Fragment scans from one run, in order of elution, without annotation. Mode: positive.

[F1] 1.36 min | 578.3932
520.339	1.00
578.393	0.13
184.073	0.12
502.330	0.07

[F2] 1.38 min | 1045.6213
520.339	1.00
1045.628	0.83
544.340	0.48

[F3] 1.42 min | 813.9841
542.322	1.00
566.323	0.58
813.980	0.51
483.252	0.19
507.250	0.12
544.336	0.08
520.341	0.04
543.339	0.04

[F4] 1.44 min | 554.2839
496.340	1.00
184.073	0.39
413.267	0.07
542.317	0.05

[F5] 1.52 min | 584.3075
584.310	1.00
497.341	0.32
525.237	0.18
496.338	0.09
184.072	0.04
421.225	0.04
524.334	0.03
104.106	0.02
479.331	0.02

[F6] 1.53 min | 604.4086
546.356	1.00
604.409	0.17
184.073	0.13
528.344	0.05

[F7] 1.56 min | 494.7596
184.069	1.00
476.304	0.61
184.083	0.45
476.325	0.37
228.998	0.25
435.178	0.23
104.110	0.23
119.086	0.06

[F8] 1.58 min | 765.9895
518.321	1.00
765.983	0.28
459.245	0.20

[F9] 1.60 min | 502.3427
443.274	1.00
361.276	0.34
484.284	0.11
313.274	0.11
485.284	0.10
399.246	0.10
104.109	0.09
485.352	0.08
330.282	0.05

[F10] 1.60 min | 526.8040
526.806	1.00
518.330	0.42
519.308	0.28
385.280	0.24
509.403	0.18
459.251	0.17
104.107	0.16
460.253	0.10
518.302	0.08
475.212	0.08
386.302	0.07
262.084	0.06
402.042	0.05
313.277	0.05

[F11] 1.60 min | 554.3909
496.340	1.00
554.394	0.14
184.073	0.13
478.331	0.08

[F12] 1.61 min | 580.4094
522.355	1.00
184.073	0.44

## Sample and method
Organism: Mus musculus
Time: 24 weeks of age
Material: plasma
Strain: C57BL/6
Treatment: high-fat diet plus streptozotocin
Data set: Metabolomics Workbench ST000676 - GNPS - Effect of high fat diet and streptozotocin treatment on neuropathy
